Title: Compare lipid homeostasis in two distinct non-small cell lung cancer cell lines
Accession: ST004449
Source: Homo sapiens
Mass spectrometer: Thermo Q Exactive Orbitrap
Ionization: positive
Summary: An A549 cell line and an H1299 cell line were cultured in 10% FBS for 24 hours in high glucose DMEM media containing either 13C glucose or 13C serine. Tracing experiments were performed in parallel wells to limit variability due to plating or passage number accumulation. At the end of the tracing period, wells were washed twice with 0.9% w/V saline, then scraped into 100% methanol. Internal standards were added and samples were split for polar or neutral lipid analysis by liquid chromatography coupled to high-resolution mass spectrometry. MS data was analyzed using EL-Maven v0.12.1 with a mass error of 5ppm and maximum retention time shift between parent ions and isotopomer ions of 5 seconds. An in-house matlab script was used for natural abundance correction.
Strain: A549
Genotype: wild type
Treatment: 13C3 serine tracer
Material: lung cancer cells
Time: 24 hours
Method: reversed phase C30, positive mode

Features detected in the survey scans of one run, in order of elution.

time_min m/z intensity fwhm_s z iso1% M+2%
27.31 937.8991 1.2e6 9 - - -
27.35 936.8960 1.9e6 9 - - -
27.45 746.6768 1.0e8 474 1 51 13
27.45 717.6139 7.9e6 163 - - -
27.45 406.2797 7.0e6 633 - - -
27.45 703.6535 4.5e6 518 - - -
27.45 717.6680 4.2e6 101 - - -
27.45 448.2903 3.6e6 610 1 26 12
27.45 464.3733 3.5e6 669 1 39 6
27.45 371.0540 3.1e6 464 - - -
27.45 663.6401 2.8e6 47 - - -
27.45 638.6275 2.7e6 174 - - -
27.45 540.3321 2.3e6 562 - - -
27.45 895.6482 1.9e6 137 1 61 16
27.45 639.5815 1.8e6 71 - - -
27.45 497.4676 1.6e6 190 1 39 -
27.45 366.3728 1.5e6 174 - - -
27.45 369.3835 1.3e6 115 - - -
27.45 650.6642 1.3e6 25 - - -
27.45 506.3476 1.2e6 444 - - -
27.45 875.6794 1.2e6 8 1 68 -
27.45 625.5890 1.1e6 163 - - -
27.45 879.6531 1.1e6 18 1 63 -
27.45 671.6367 1.1e6 13 1 43 -
27.45 715.6599 1.0e6 16 - - -
27.45 734.6673 9.6e5 49 - - -
27.74 702.6453 6.6e6 45 - - -
27.87 1016.9593 1.2e6 9 - - -
27.98 990.9424 3.3e6 8 1 60 30
28.11 965.9240 1.8e6 9 1 39 -
28.66 702.6448 5.3e6 39 - - -
28.74 1018.9734 1.2e6 9 1 64 30
28.91 992.9584 1.2e6 9 1 67 36
29.24 702.6447 5.2e6 15 - - -
29.78 239.2480 2.3e6 354 - - -
29.78 255.2429 1.3e6 849 - - -
29.78 329.1592 1.0e6 448 - - -
29.79 664.6436 9.8e5 39 - - -
30.08 702.6451 4.7e6 16 - - -
30.18 637.6240 5.8e6 166 - - -
